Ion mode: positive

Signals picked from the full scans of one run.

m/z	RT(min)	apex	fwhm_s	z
140.966	0.07	9.1e0	4	-
117.941	0.12	2.3e1	3	-
135.948	0.12	1.3e1	3	-
258.896	0.12	9.5e0	6	-
142.965	0.13	1.2e1	5	-
139.025	0.14	1.1e1	5	-
117.937	0.17	2.1e1	6	-
135.948	0.21	1.0e1	3	-
128.957	0.22	4.3e1	5	-
145.936	0.23	2.6e1	6	-
118.948	0.27	1.1e1	6	-
111.030	0.30	1.0e1	6	-
117.937	0.31	2.3e1	8	-
112.959	0.31	1.5e1	5	-
139.967	0.31	9.1e0	4	-
258.894	0.38	1.6e1	3	-
241.892	0.41	1.3e1	4	-
107.956	0.42	9.9e0	4	-
143.959	0.43	2.7e1	9	-
111.029	0.47	1.3e1	5	-
107.950	0.47	1.2e1	12	-
112.959	0.48	1.0e1	8	-
156.968	0.49	8.1e0	7	-
117.934	0.50	2.0e1	4	-
142.964	0.50	1.8e1	5	-
135.947	0.50	1.4e1	8	-
163.944	0.50	1.1e1	9	-
186.959	0.51	2.5e1	9	-
195.919	0.52	9.1e0	5	-
145.938	0.53	3.4e1	7	-
114.968	0.54	1.0e1	7	-
258.892	0.55	1.2e1	5	-
117.937	0.56	2.8e1	10	-
118.946	0.58	1.7e1	13	-
139.965	0.60	1.1e1	6	-
143.961	0.61	2.7e1	6	-
141.001	0.63	8.6e0	3	-
145.937	0.63	3.0e1	4	-
135.952	0.64	1.2e1	4	-
186.959	0.65	1.9e1	6	-
128.956	0.67	2.6e1	5	-
142.962	0.67	1.9e1	6	-
146.167	0.69	3.7e1	5	-
102.023	0.69	9.1e0	4	-
281.053	0.69	9.1e0	5	-
557.859	0.70	4.4e1	3	-
133.000	0.70	4.3e1	3	-
445.826	0.70	4.3e1	3	-
527.884	0.70	3.9e1	3	-
524.909	0.70	3.7e1	3	-
556.873	0.70	2.7e1	4	-
115.992	0.70	2.7e1	4	-
153.037	0.70	2.6e1	3	-
498.913	0.70	2.6e1	3	-
645.844	0.70	2.6e1	3	-
216.915	0.70	1.2e1	3	-
712.783	0.70	1.2e1	3	-
296.944	0.71	4.6e1	4	-
526.913	0.71	4.3e1	4	-
123.042	0.71	4.2e1	4	-
482.862	0.71	3.5e1	4	-
612.899	0.71	3.1e1	3	-
417.876	0.71	2.9e1	3	-
483.861	0.71	2.6e1	3	-
754.857	0.71	1.9e1	4	-
329.895	0.71	1.4e1	4	-
685.807	0.71	1.2e1	3	-
116.988	0.72	2.6e1	4	-
732.755	0.72	2.6e1	2	-
411.929	0.72	2.5e1	4	-
285.902	0.73	4.3e1	3	-
330.855	0.73	4.2e1	4	-
263.937	0.73	3.2e1	3	-
360.836	0.78	4.5e1	4	-
1133.464	0.79	4.7e1	3	-
1252.428	0.79	4.6e1	2	-
1624.250	0.79	4.5e1	2	-
720.619	0.80	4.8e1	4	-
949.562	0.80	4.4e1	3	-
1270.429	0.80	4.3e1	3	-
120.068	0.85	3.2e1	3	-
202.955	0.87	2.7e1	5	-
203.056	0.88	3.7e1	4	-
471.849	0.88	1.4e1	3	-
249.040	0.89	2.9e1	4	-
166.919	0.89	2.1e1	3	-
161.094	0.92	3.2e1	4	-
133.063	0.93	4.3e1	4	-
1543.377	0.93	3.1e1	4	-
134.048	0.94	4.0e1	5	-
109.029	0.95	4.4e1	3	-
491.190	0.95	3.4e1	3	-
187.110	0.95	3.1e1	3	-
112.051	0.95	3.0e1	4	-
485.116	0.95	2.9e1	3	-
526.155	0.95	2.4e1	2	-
189.044	0.95	1.9e1	4	-
838.126	0.95	1.8e1	4	-
217.131	0.96	4.3e1	3	-
776.124	0.96	3.6e1	6	1
